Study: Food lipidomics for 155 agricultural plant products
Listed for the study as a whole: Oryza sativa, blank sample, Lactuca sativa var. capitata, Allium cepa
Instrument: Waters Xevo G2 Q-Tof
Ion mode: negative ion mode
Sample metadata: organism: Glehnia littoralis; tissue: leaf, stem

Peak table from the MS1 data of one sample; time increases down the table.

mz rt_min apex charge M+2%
319.223 10.65 2.5e2 - -
257.817 10.65 3.1e2 - -
300.220 10.65 1.8e2 - -
101.932 10.66 6.3e2 - -
485.285 10.66 3.4e2 - -
144.877 10.66 4.1e2 - -
148.050 10.66 3.1e2 - -
255.823 10.66 3.0e2 - -
324.711 10.66 2.0e2 - -
322.715 10.67 5.1e2 - -
320.720 10.67 3.8e2 - -
116.027 10.67 2.3e2 - -
671.459 10.67 8.1e2 - -
319.230 10.67 3.2e2 - -
318.719 10.68 6.0e2 - -
219.842 10.68 4.7e2 - -
162.893 10.68 2.3e2 - -
187.937 10.68 2.7e2 - -
146.966 10.69 3.2e2 - -
195.811 10.70 5.4e2 - -
322.717 10.70 4.3e2 - -
146.961 10.70 3.0e2 - -
169.879 10.70 2.4e2 - -
121.037 10.70 4.2e2 - -
134.035 10.70 4.0e2 - -
261.893 10.70 2.7e2 - -
1201.012 10.70 2.0e2 - -
288.752 10.71 3.0e2 - -
199.802 10.71 5.3e2 - -
324.710 10.72 4.7e2 - -
697.485 10.72 2.8e2 - -
255.826 10.72 2.1e2 - -
135.019 10.72 1.9e2 - -
197.807 10.72 7.1e2 - -
673.483 10.72 3.3e2 - -
112.040 10.72 2.0e2 - -
162.891 10.72 1.8e2 - -
144.881 10.73 5.5e2 - -
123.057 10.73 2.5e2 - -
399.924 10.73 2.2e2 - -
182.836 10.74 3.5e2 - -
672.473 10.74 3.2e2 - -
159.982 10.74 2.8e2 - -
257.816 10.74 2.6e2 - -
157.925 10.74 2.4e2 - -
148.048 10.74 2.1e2 - -
255.821 10.74 2.0e2 - -
146.969 10.75 4.9e2 - -
127.052 10.75 2.1e2 - -
199.806 10.75 3.0e2 - -
221.843 10.76 4.4e2 - -
182.835 10.76 2.5e2 - -
939.530 10.76 1.9e2 - -
102.932 10.77 2.1e2 - -
144.878 10.77 7.4e2 - -
146.966 10.77 7.0e2 - -
320.717 10.77 6.1e2 - -
195.813 10.78 7.5e2 - -
124.051 10.78 2.2e2 - -
156.983 10.78 2.2e2 - -
144.883 10.79 3.6e2 - -
697.479 10.80 3.0e2 - -
119.948 10.80 2.2e2 - -
107.022 10.80 2.8e2 - -
344.193 10.81 2.4e2 - -
159.974 10.81 2.9e2 - -
200.858 10.81 2.7e2 - -
139.005 10.81 2.2e2 - -
106.041 10.82 2.9e2 - -
231.933 10.82 2.0e2 - -
101.931 10.83 3.9e2 - -
432.635 10.83 2.7e2 - -
136.048 10.84 2.1e2 - -
197.807 10.84 5.9e2 - -
101.935 10.84 2.7e2 - -
137.028 10.84 2.1e2 - -
695.471 10.85 5.5e2 - -
672.462 10.85 3.6e2 - -
319.234 10.85 3.4e2 - -
123.054 10.85 2.0e2 - -
179.905 10.85 1.8e2 - -
695.461 10.85 3.9e2 - -
195.811 10.86 4.9e2 - -
219.848 10.87 3.9e2 - -
137.034 10.87 1.9e2 - -
263.888 10.87 2.8e2 - -
221.842 10.87 4.4e2 - -
157.054 10.88 2.2e2 - -
318.719 10.89 3.4e2 - -
231.930 10.90 2.9e2 - -
146.966 10.90 2.8e2 - -
300.202 10.90 2.6e2 - -
428.625 10.90 2.0e2 - -
142.880 10.90 6.1e2 - -
293.173 10.90 3.2e2 - -
106.038 10.90 2.1e2 - -
127.049 10.90 1.8e2 - -
697.463 10.91 3.7e2 - -
187.941 10.91 3.6e2 - -
485.287 10.91 2.5e2 - -
144.879 10.91 6.1e2 - -
324.718 10.92 2.9e2 - -
195.813 10.92 4.8e2 - -
123.055 10.92 2.4e2 - -
159.974 10.93 2.7e2 - -
320.719 10.93 4.0e2 - -
324.712 10.93 3.7e2 - -
139.007 10.93 2.4e2 - -
696.477 10.93 2.1e2 - -
137.034 10.93 2.0e2 - -
109.042 10.94 5.6e2 - -
138.020 10.94 2.5e2 - -
318.728 10.94 2.4e2 - -
124.052 10.94 2.0e2 - -
322.714 10.94 3.6e2 - -
199.804 10.95 4.2e2 - -
231.932 10.95 3.9e2 - -
199.810 10.95 3.9e2 - -
255.821 10.95 3.0e2 - -
758.456 10.95 1.9e2 - -
1278.031 10.96 3.5e2 - -
219.845 10.96 5.9e2 - -
221.845 10.96 3.0e2 - -
1279.051 10.97 3.8e2 - -
142.883 10.97 3.2e2 - -
150.066 10.97 2.8e2 - -
121.040 10.97 2.0e2 - -
324.716 10.97 1.9e2 - -
162.842 10.97 1.9e2 - -
146.969 10.98 4.0e2 - -
671.475 10.98 5.1e2 - -
257.819 10.98 3.5e2 - -
121.037 10.99 2.0e2 - -
1280.042 10.99 2.4e2 - -
106.040 11.00 4.0e2 - -
669.446 11.00 3.5e2 - -
159.980 11.01 2.3e2 - -
695.462 11.01 5.8e2 - -
299.865 11.01 1.9e2 - -
136.050 11.02 2.4e2 - -
127.049 11.02 2.0e2 - -
221.841 11.02 4.3e2 - -
107.026 11.02 1.9e2 - -
1279.036 11.03 4.2e2 - -
1230.035 11.03 2.3e2 - -
344.183 11.03 2.5e2 - -
320.716 11.04 3.1e2 - -
121.043 11.04 2.5e2 - -
300.206 11.04 3.3e2 - -
430.627 11.04 2.2e2 - -
146.880 11.05 2.6e2 - -
1229.041 11.05 2.0e2 - -
142.884 11.07 4.8e2 - -
485.283 11.07 2.0e2 - -
221.842 11.07 4.6e2 - -
106.041 11.07 2.5e2 - -
146.967 11.07 4.0e2 - -
322.714 11.08 4.6e2 - -
158.893 11.09 3.4e2 - -
182.837 11.09 2.7e2 - -
257.827 11.09 4.7e2 - -
286.763 11.09 2.5e2 - -
695.468 11.10 5.1e2 - -
146.879 11.10 3.0e2 - -
121.042 11.11 2.4e2 - -
107.022 11.12 2.1e2 - -
324.708 11.12 2.6e2 - -
134.040 11.12 2.0e2 - -
136.049 11.13 2.1e2 - -
124.053 11.14 3.3e2 - -
219.845 11.14 6.1e2 - -
187.943 11.14 5.6e2 - -
320.719 11.15 3.9e2 - -
159.894 11.15 2.0e2 - -
951.522 11.15 1.9e2 - -
756.447 11.15 1.8e2 - -
119.948 11.16 3.0e2 - -
162.842 11.16 2.0e2 - -
146.966 11.16 4.3e2 - -
142.884 11.16 4.2e2 - -
257.819 11.16 3.2e2 - -
106.045 11.17 2.4e2 - -
319.228 11.17 3.3e2 - -
130.041 11.18 3.6e2 - -
300.203 11.18 2.2e2 - -
485.288 11.19 2.0e2 - -
182.837 11.19 2.2e2 - -
671.471 11.20 5.9e2 - -
255.820 11.20 1.8e2 - -
231.925 11.21 3.1e2 - -
221.849 11.21 2.3e2 - -
187.939 11.21 2.3e2 - -
101.933 11.21 1.8e2 - -
146.883 11.22 3.1e2 - -
146.964 11.22 4.4e2 - -
695.469 11.22 3.8e2 - -
219.842 11.22 3.1e2 - -
189.865 11.23 3.4e2 - -
106.041 11.23 3.0e2 - -
671.462 11.23 6.0e2 - -
245.954 11.23 2.0e2 - -
158.973 11.24 6.9e2 - -
187.950 11.24 3.1e2 - -
219.849 11.24 5.3e2 - -
159.977 11.24 2.2e2 - -
139.005 11.25 7.0e2 - -
144.880 11.25 5.7e2 - -
672.474 11.25 2.9e2 - -
160.839 11.25 2.3e2 - -
320.716 11.25 4.4e2 - -
124.050 11.25 3.2e2 - -
182.835 11.25 2.5e2 - -
197.808 11.26 7.7e2 - -
430.629 11.26 2.2e2 - -
257.816 11.26 2.0e2 - -
199.806 11.26 4.7e2 - -
113.000 11.26 2.2e2 - -
300.206 11.26 1.8e2 - -
221.845 11.26 2.2e2 - -
157.933 11.27 4.4e2 - -
195.810 11.28 6.0e2 - -
697.473 11.28 2.0e2 - -
142.880 11.29 8.3e2 - -
937.542 11.29 3.0e2 - -
243.955 11.29 2.3e2 - -
255.824 11.29 2.7e2 - -
137.036 11.29 2.0e2 - -
144.882 11.30 7.6e2 - -
671.467 11.30 5.1e2 - -
187.938 11.30 6.3e2 - -
695.472 11.30 3.3e2 - -
696.473 11.30 2.8e2 - -
221.842 11.31 3.4e2 - -
146.878 11.32 3.4e2 - -
672.466 11.32 3.4e2 - -
134.033 11.32 2.2e2 - -
257.821 11.33 2.8e2 - -
123.058 11.33 2.7e2 - -
130.037 11.33 2.5e2 - -
697.465 11.33 2.3e2 - -
146.964 11.33 6.4e2 - -
121.039 11.33 2.0e2 - -
261.893 11.34 2.6e2 - -
144.882 11.34 4.8e2 - -
134.895 11.34 2.4e2 - -
300.205 11.34 2.9e2 - -
160.892 11.34 2.1e2 - -
695.480 11.35 4.5e2 - -
106.040 11.35 2.3e2 - -
219.841 11.36 5.3e2 - -
318.716 11.36 2.2e2 - -
182.835 11.36 2.1e2 - -
324.714 11.36 3.3e2 - -
197.809 11.37 7.0e2 - -
320.719 11.38 5.2e2 - -
159.973 11.38 3.5e2 - -
319.221 11.38 2.2e2 - -
299.201 11.39 7.8e2 - -
162.893 11.39 2.6e2 - -
673.479 11.39 2.6e2 - -
159.978 11.39 2.2e2 - -
136.055 11.39 2.0e2 - -
124.046 11.41 4.0e2 - -
157.933 11.41 2.2e2 - -
197.805 11.42 6.9e2 - -
937.530 11.42 2.9e2 - -
697.490 11.42 2.2e2 - -
130.038 11.42 6.8e2 - -
322.716 11.43 7.6e2 - -
221.843 11.45 3.1e2 - -
695.466 11.45 4.6e2 - -
144.883 11.46 5.2e2 - -
187.943 11.46 5.0e2 - -
255.820 11.46 3.2e2 - -
106.041 11.46 2.8e2 - -
344.188 11.46 2.6e2 - -
219.846 11.46 5.7e2 - -
123.053 11.46 3.6e2 - -
293.173 11.46 2.1e2 - -
802.559 11.46 1.8e2 - -
299.202 11.46 7.7e2 1 -
672.485 11.46 3.2e2 - -
157.931 11.46 2.9e2 - -
148.056 11.46 2.5e2 - -
199.804 11.47 5.0e2 - -
696.467 11.47 2.1e2 - -
123.056 11.48 2.8e2 - -
315.193 11.48 3.6e2 - -
319.230 11.48 2.4e2 - -
485.271 11.48 2.2e2 - -
261.886 11.48 1.9e2 - -
162.846 11.49 2.6e2 - -
134.039 11.49 2.4e2 - -
697.481 11.50 2.6e2 - -
119.948 11.51 3.2e2 - -
671.473 11.52 5.1e2 - -
696.465 11.52 1.9e2 - -
197.812 11.52 3.6e2 - -
162.892 11.52 2.7e2 - -
142.884 11.52 2.6e2 - -
322.716 11.54 8.3e2 - -
219.847 11.54 5.9e2 - -
231.928 11.54 2.9e2 - -
197.807 11.54 6.1e2 - -
221.843 11.55 3.8e2 - -
324.717 11.55 3.4e2 - -
187.940 11.56 3.8e2 - -
300.204 11.56 3.1e2 - -
672.458 11.56 2.6e2 - -
107.022 11.56 1.9e2 - -
123.057 11.56 2.8e2 - -
162.842 11.56 1.9e2 - -
695.481 11.56 2.8e2 - -
257.818 11.56 2.6e2 - -
146.962 11.57 3.7e2 - -
199.806 11.57 2.9e2 - -
119.945 11.57 2.1e2 - -
219.847 11.57 4.8e2 - -
320.718 11.57 3.8e2 - -
157.053 11.58 2.1e2 - -
123.055 11.58 5.3e2 - -
121.039 11.58 2.2e2 - -
101.933 11.58 2.9e2 - -
124.053 11.58 2.3e2 - -
144.881 11.59 4.9e2 - -
157.929 11.59 1.9e2 - -
195.812 11.61 5.8e2 - -
485.286 11.61 2.6e2 - -
261.893 11.61 4.3e2 - -
182.836 11.61 2.3e2 - -
320.714 11.61 4.3e2 - -
286.758 11.61 3.4e2 - -
322.712 11.62 5.0e2 - -
695.452 11.62 3.0e2 - -
255.825 11.62 2.8e2 - -
344.183 11.62 2.8e2 - -
162.842 11.62 2.7e2 - -
122.036 11.62 2.4e2 - -
319.229 11.63 2.2e2 - -
195.808 11.64 3.7e2 - -
199.802 11.64 4.8e2 - -
109.043 11.65 4.7e2 - -
137.032 11.65 3.6e2 - -
231.934 11.65 2.5e2 - -
146.965 11.66 6.5e2 - -
320.718 11.66 5.8e2 - -
123.061 11.66 2.0e2 - -
146.967 11.67 2.8e2 - -
146.876 11.67 2.1e2 - -
157.931 11.67 2.5e2 - -
142.883 11.68 4.2e2 - -
197.804 11.68 4.6e2 - -
134.035 11.68 4.1e2 - -
319.225 11.69 4.0e2 - -
106.044 11.70 2.7e2 - -
324.714 11.70 2.7e2 - -
221.836 11.70 2.1e2 - -
696.469 11.70 2.4e2 - -
182.835 11.71 2.2e2 - -
673.477 11.71 3.2e2 - -
697.482 11.71 2.3e2 - -
187.940 11.72 3.2e2 - -
221.848 11.72 2.4e2 - -
243.954 11.72 2.3e2 - -
257.817 11.73 3.4e2 - -
324.706 11.73 4.8e2 - -
199.805 11.74 3.6e2 - -
221.842 11.74 3.0e2 - -
121.041 11.74 2.0e2 - -
102.932 11.75 2.4e2 - -
697.500 11.75 1.8e2 - -
299.204 11.75 8.6e2 - -
147.058 11.75 2.2e2 - -
671.470 11.76 8.6e2 1 -
148.054 11.76 5.0e2 - -
255.826 11.76 2.3e2 - -
111.016 11.76 2.0e2 - -
320.723 11.77 4.4e2 - -
201.954 11.77 2.1e2 - -
197.808 11.77 5.9e2 - -
121.035 11.78 2.6e2 - -
430.632 11.78 2.5e2 - -
101.933 11.78 6.7e2 - -
195.812 11.78 5.6e2 - -
159.979 11.78 3.2e2 - -
485.280 11.78 2.8e2 - -
695.457 11.78 4.4e2 - -
696.470 11.78 2.2e2 - -
144.882 11.79 7.8e2 - -
159.893 11.79 2.8e2 - -
106.041 11.79 2.4e2 - -
134.034 11.79 2.1e2 - -
221.838 11.80 3.4e2 - -
182.842 11.80 3.3e2 - -
261.887 11.80 2.2e2 - -
288.755 11.80 1.9e2 - -
123.054 11.81 2.5e2 - -
318.714 11.81 3.3e2 - -
257.817 11.81 3.2e2 - -
136.048 11.82 2.6e2 - -
